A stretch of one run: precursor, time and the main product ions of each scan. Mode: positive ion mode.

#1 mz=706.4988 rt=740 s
strong (>30%): 706.497
weak (<5%): 704.823 704.514 703.515 687.813 687.484 687.148 686.812 682.473 682.151 681.798 681.473 479.334 175.137 117.093

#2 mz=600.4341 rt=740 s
strong (>30%): 600.436
medium (5-30%): 597.403 479.332 123.046
weak (<5%): 597.325 341.167 283.271 255.240 253.109 197.083 195.102

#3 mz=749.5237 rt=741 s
strong (>30%): 749.522
medium (5-30%): 747.540 746.530 706.496 706.164 479.336
weak (<5%): 747.036 746.180 745.858 730.835 730.500 730.172 726.188 725.512 706.838 687.574 648.803 480.336

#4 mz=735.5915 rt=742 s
strong (>30%): 735.591
medium (5-30%): 733.555 706.167 479.334
weak (<5%): 733.811 733.496 733.247 733.024 732.517 711.827 711.492 710.824 707.166 706.829 706.498 681.794 677.340 480.335

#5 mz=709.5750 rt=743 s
strong (>30%): 709.575 707.166 706.832 706.497 706.163
medium (5-30%): 707.501
weak (<5%): 707.837

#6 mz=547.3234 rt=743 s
strong (>30%): 479.335
medium (5-30%): 545.411 480.338 311.143 124.940
weak (<5%): 497.342 481.337 298.350

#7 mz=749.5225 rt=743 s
strong (>30%): 749.521
medium (5-30%): 747.533 747.026 746.519 706.493 706.156 479.335
weak (<5%): 745.849 730.842 730.501 725.841 725.501 724.831 707.160 706.838 687.573 687.140 286.698

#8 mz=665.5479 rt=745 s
strong (>30%): 665.548
weak (<5%): 663.445 663.135 662.468 642.464 600.427 480.335 479.337 311.301 311.154 195.108

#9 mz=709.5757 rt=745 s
strong (>30%): 706.832 706.498 706.163
medium (5-30%): 709.574 707.500 707.167
weak (<5%): 707.835

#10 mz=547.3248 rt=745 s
strong (>30%): 480.337 479.334
medium (5-30%): 545.412 311.142 298.354 124.941
weak (<5%): 497.343 481.342 312.149

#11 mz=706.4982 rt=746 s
strong (>30%): 706.499
weak (<5%): 704.515 703.513 479.337 175.136 117.093

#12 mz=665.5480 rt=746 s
strong (>30%): 665.548
medium (5-30%): 663.445
weak (<5%): 663.687 662.798 662.500 662.458 643.120 642.106 495.292 479.329 420.332 311.304 132.987 90.979

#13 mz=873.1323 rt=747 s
strong (>30%): 873.134
medium (5-30%): 871.622
weak (<5%): 871.111 870.584 869.589 844.639 844.119 843.615 479.341 173.156 115.114

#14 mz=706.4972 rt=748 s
strong (>30%): 706.498
weak (<5%): 704.514 703.510 479.332 175.136 117.095

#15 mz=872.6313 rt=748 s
strong (>30%): 872.632
weak (<5%): 870.584 844.107 843.612 706.166 479.335 214.161 173.160

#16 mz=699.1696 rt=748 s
strong (>30%): 696.819 696.479 696.146 479.331 389.263 313.205 233.179 186.127 175.135 117.093
medium (5-30%): 697.480 697.147 696.588 695.998 695.608 409.279 291.220 209.083

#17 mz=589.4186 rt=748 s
strong (>30%): 589.417
medium (5-30%): 587.562 587.429
weak (<5%): 587.715 480.337 479.331 371.169 310.321 235.137 181.085

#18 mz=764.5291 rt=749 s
strong (>30%): 764.530
medium (5-30%): 762.608 761.608 706.831 706.496 706.163 479.335
weak (<5%): 762.520 762.016 761.516 745.523 744.847 732.502 732.007 707.169 493.343 480.345 211.100

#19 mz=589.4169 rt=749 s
strong (>30%): 589.418
medium (5-30%): 587.562 587.435
weak (<5%): 480.329 479.339 211.103 197.087 163.003

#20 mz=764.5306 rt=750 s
strong (>30%): 764.530
medium (5-30%): 762.616 761.608 706.835 706.496 706.161 479.332
weak (<5%): 762.538 745.189 744.857 739.832 732.517 732.017 731.509 707.494 707.159 205.043 195.103

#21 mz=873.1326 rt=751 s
strong (>30%): 873.134
weak (<5%): 871.617 870.260 706.166 173.158 115.114

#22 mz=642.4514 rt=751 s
strong (>30%): 642.452
medium (5-30%): 479.337
weak (<5%): 640.435 639.421 639.112 638.792 628.435 628.102 437.201 327.235 311.303 283.271 267.130 253.107 131.111 123.046

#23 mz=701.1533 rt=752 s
strong (>30%): 701.154
medium (5-30%): 479.336 233.181 186.129 175.136 117.093
weak (<5%): 554.896 447.301 351.233 313.205 291.229 215.151

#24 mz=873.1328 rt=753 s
strong (>30%): 873.133
weak (<5%): 871.627 173.158 115.114

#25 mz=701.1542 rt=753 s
strong (>30%): 701.154
medium (5-30%): 479.333 186.127 117.093
weak (<5%): 699.484 698.496 652.794 480.340 291.220 244.175 233.181 175.136

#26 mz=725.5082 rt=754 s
strong (>30%): 725.509 706.496 706.164
medium (5-30%): 723.512 722.490 707.510 707.159 706.832 701.158 700.827 685.451 479.334
weak (<5%): 723.761 723.471 723.425 687.462 667.462 181.089

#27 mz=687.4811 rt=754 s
strong (>30%): 687.480
medium (5-30%): 685.806 685.456 480.345 479.331 311.304
weak (<5%): 685.383 684.587 642.451 397.190 223.098 197.080 195.105 181.085

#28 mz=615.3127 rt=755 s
strong (>30%): 479.335
medium (5-30%): 615.309 613.432 590.084 589.417 480.337 311.143
weak (<5%): 613.367 589.756 481.334 223.097 209.115 197.083 123.048

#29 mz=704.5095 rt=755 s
strong (>30%): 701.821 701.490 701.154 700.821
medium (5-30%): 704.513 702.996 702.489 702.156 479.333
weak (<5%): 702.810 701.366 480.337 186.128 175.137 137.060 117.094

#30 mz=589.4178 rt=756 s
strong (>30%): 589.418
medium (5-30%): 587.427
weak (<5%): 587.555 587.514 584.851 563.345 479.333 310.319 237.112

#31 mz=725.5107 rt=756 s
strong (>30%): 725.509
medium (5-30%): 723.521 722.504 707.164 706.830 706.500 706.165 701.155 700.816 685.452
weak (<5%): 723.775 723.002 707.505 705.833 705.483 688.979 686.453 479.334

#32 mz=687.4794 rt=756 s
strong (>30%): 687.480 685.455
medium (5-30%): 685.811 685.629 480.339 479.337
weak (<5%): 685.371 684.458 216.927 195.110 179.071 158.969

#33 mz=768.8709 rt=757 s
strong (>30%): 768.870
medium (5-30%): 766.527 765.868 765.538 765.195 703.539 479.332
weak (<5%): 767.025 750.176 749.854 749.522 744.842 711.151 710.814 665.468 312.155 219.106

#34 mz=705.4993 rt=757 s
strong (>30%): 705.491 703.513 702.492 701.820
medium (5-30%): 703.736 703.440 703.002 702.153 701.495 479.338 438.299 175.134 117.093

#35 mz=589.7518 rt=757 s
strong (>30%): 589.752
weak (<5%): 587.562 587.506 587.426 479.330 335.186 297.138 251.127 209.086 123.044

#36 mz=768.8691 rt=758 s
strong (>30%): 768.872
medium (5-30%): 765.526 765.200 479.336
weak (<5%): 766.847 766.508 766.195 765.867 764.869 754.189 745.190 744.861 725.844 711.159 703.542 590.086 480.336 226.954

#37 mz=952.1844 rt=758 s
strong (>30%): 952.181
medium (5-30%): 873.638 873.134 872.628
weak (<5%): 874.130 283.262

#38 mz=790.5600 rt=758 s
strong (>30%): 790.560
medium (5-30%): 788.864 788.643 788.551 788.218 787.880 787.625 787.550 769.538 769.214 768.875 479.334
weak (<5%): 787.040 771.526 769.862 311.302 283.269 103.017

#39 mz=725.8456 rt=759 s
strong (>30%): 725.845
medium (5-30%): 706.500 706.162
weak (<5%): 724.008 723.766 723.586 723.510 723.003 722.500 707.165 706.835 705.482 701.487 701.156 700.821 686.450 685.451 479.334

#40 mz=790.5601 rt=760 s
strong (>30%): 790.557
medium (5-30%): 788.888 788.620 788.545 788.222 787.885 787.629 787.549 769.211 768.876 479.333 283.270
weak (<5%): 787.213 786.541 769.537 764.209 295.161 132.989

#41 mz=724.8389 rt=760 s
strong (>30%): 724.837
medium (5-30%): 722.505 721.491 707.173 706.832 706.501 706.168 705.821 705.497 701.830 701.490 701.153 700.809 686.457 685.441 479.337
weak (<5%): 723.001 721.180

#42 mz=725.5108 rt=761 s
strong (>30%): 725.511
medium (5-30%): 706.500
weak (<5%): 723.767 723.588 723.525 722.502 707.161 706.828 706.165 705.831 701.490 701.150 700.814 686.460 685.448 480.337 479.333 117.093

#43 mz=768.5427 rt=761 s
strong (>30%): 768.542
medium (5-30%): 765.201 764.862
weak (<5%): 765.535 764.530 749.854 749.516 744.853 744.181 726.178 725.844 725.506 479.335 339.160 311.303 283.281 209.084 123.044

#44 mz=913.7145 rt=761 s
strong (>30%): 913.716
medium (5-30%): 872.626
weak (<5%): 910.161 873.126 479.340

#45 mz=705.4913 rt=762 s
strong (>30%): 705.493 703.514 702.490 702.153 701.825
medium (5-30%): 703.374 702.929 701.496 479.338 278.195 269.044 209.080 123.043 117.094

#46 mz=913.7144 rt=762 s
strong (>30%): 913.715
weak (<5%): 911.298 874.136 873.125 872.621 283.272

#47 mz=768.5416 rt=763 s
strong (>30%): 768.542
medium (5-30%): 764.862
weak (<5%): 766.532 765.855 765.535 765.201 750.190 745.529 745.191 744.524 744.173 726.512 726.176 725.847 725.509 480.341 479.334 311.299

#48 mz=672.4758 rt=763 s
strong (>30%): 672.474
medium (5-30%): 669.490 479.332
weak (<5%): 670.840 670.438 670.347 669.377 669.151 653.452 653.126 652.824 609.494 131.112 123.045

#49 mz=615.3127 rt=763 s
strong (>30%): 479.333
medium (5-30%): 613.440 613.341 480.336 311.154
weak (<5%): 548.326 498.352 497.360 481.339 217.104 163.073 124.940

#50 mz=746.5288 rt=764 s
strong (>30%): 746.527 725.846 725.509
medium (5-30%): 744.842 744.595 744.508 744.173 743.590 726.840 726.511 726.177 711.813 711.494 711.162 710.818
weak (<5%): 703.539 686.815 479.330

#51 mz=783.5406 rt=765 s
strong (>30%): 783.541
medium (5-30%): 781.536 747.028 746.533 726.172 725.845 725.510 479.335
weak (<5%): 780.615 780.521 764.869 764.536 747.529 726.850 237.114 117.057

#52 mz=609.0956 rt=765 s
strong (>30%): 609.096
medium (5-30%): 607.418 606.431 605.423 479.336 327.235 283.267 181.089
weak (<5%): 607.359 606.693 328.230 235.137

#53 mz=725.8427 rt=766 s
strong (>30%): 725.842
weak (<5%): 724.261 723.749 723.495 706.167 701.148 700.814 686.451 685.446 479.328 175.136 117.093

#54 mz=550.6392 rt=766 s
strong (>30%): 550.638
medium (5-30%): 480.335 479.333
weak (<5%): 548.363 547.358 481.342 311.139 298.355 223.102 209.082 179.109 163.000 124.939 123.042

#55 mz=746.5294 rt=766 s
strong (>30%): 746.527 744.845 744.513 726.178 725.844 725.506
medium (5-30%): 744.601 744.176 743.602 726.843 726.509 711.826 711.489 711.154 710.810 479.329 283.267
weak (<5%): 725.173

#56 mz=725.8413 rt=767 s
strong (>30%): 725.842
weak (<5%): 724.276 724.167 723.510 723.409 706.162 686.450 685.443 233.178

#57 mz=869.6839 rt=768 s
strong (>30%): 869.683
weak (<5%): 226.953

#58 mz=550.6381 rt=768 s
strong (>30%): 550.638
medium (5-30%): 480.336 479.333
weak (<5%): 548.353 547.351 497.342 481.337 312.139 311.143 298.353

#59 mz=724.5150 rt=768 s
strong (>30%): 724.513
medium (5-30%): 721.162 720.840 685.446
weak (<5%): 721.533 721.476 720.505 706.158 700.816 686.449 672.132 621.430 311.303 291.222 283.269 175.135 123.043 117.093

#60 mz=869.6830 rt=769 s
strong (>30%): 869.683
weak (<5%): 867.589 867.253 283.270 115.115

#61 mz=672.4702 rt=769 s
strong (>30%): 672.471
weak (<5%): 670.803 670.458 669.412 669.347 479.333 311.301 307.158 251.182 217.105 123.043

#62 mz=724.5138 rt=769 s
strong (>30%): 724.513
medium (5-30%): 721.500 720.833 685.452
weak (<5%): 722.518 721.817 721.173 720.503 706.827 701.161 686.449 672.468 479.331 311.300 175.136 117.092

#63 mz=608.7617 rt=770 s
strong (>30%): 608.761
weak (<5%): 606.690 606.434 605.532 605.433 480.335 479.329 327.232 309.133 295.157 284.272 209.081 197.084 123.043 115.113

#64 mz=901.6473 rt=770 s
strong (>30%): 901.645
weak (<5%): 900.110 899.123 898.705 898.124 873.163 873.117 872.628 173.158 123.040 117.094 115.112

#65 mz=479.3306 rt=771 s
strong (>30%): 479.331
medium (5-30%): 311.142 124.939
weak (<5%): 477.323 477.245 476.409 476.328 312.143 251.129 191.069 158.965 142.948 123.043 98.986

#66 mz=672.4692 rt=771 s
strong (>30%): 672.469
weak (<5%): 670.964 670.484 669.457 669.343 480.333 479.330 369.195 345.231 285.134 251.091 221.117 217.100 189.056 131.108 73.064

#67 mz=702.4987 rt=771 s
strong (>30%): 702.499
medium (5-30%): 700.816
weak (<5%): 700.904 700.563 700.482 700.214 699.981 699.576 699.501 698.995 480.351 479.331 416.320 409.279 311.305 283.265 267.125 181.088

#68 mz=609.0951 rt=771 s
strong (>30%): 609.095
weak (<5%): 607.527 607.448 607.361 606.421 605.427 547.368 480.334 479.331 181.087

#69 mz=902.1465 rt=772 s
strong (>30%): 902.148
weak (<5%): 900.640 898.624 873.120 872.636 725.830 173.154

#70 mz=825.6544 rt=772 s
strong (>30%): 825.653
weak (<5%): 823.555 823.234 822.905 822.571 822.237 822.087 821.897

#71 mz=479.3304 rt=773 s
strong (>30%): 479.331
medium (5-30%): 311.140 124.938
weak (<5%): 477.341 477.288 409.221 312.147 307.164 261.150 251.132 235.137 223.093 217.084 194.095 181.083 142.950 123.044 98.984

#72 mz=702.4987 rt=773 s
strong (>30%): 702.497
medium (5-30%): 700.815 479.330
weak (<5%): 700.558 700.474 699.977 699.556 672.469 672.129 425.221 417.323 416.323 341.290 311.301 284.269 283.270 137.058 123.042

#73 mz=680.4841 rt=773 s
strong (>30%): 680.485
medium (5-30%): 479.333
weak (<5%): 678.944 678.475 677.476 677.416 662.465 662.133 661.467 480.329 381.194 312.303 311.298 283.267 237.113 235.135 203.029 181.084

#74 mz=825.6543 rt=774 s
strong (>30%): 825.654
weak (<5%): 822.910 822.572 822.237 821.908

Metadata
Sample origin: Homo sapiens
Acquired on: maXis
Preparation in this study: C18 reversed-phase UPLC coupled to Bruker Daltonics maXis Impact QTOF mass spectrometer.
Study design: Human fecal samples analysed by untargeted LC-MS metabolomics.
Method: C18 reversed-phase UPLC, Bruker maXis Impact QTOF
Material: feces
Dataset: ONR - Human- QTOF
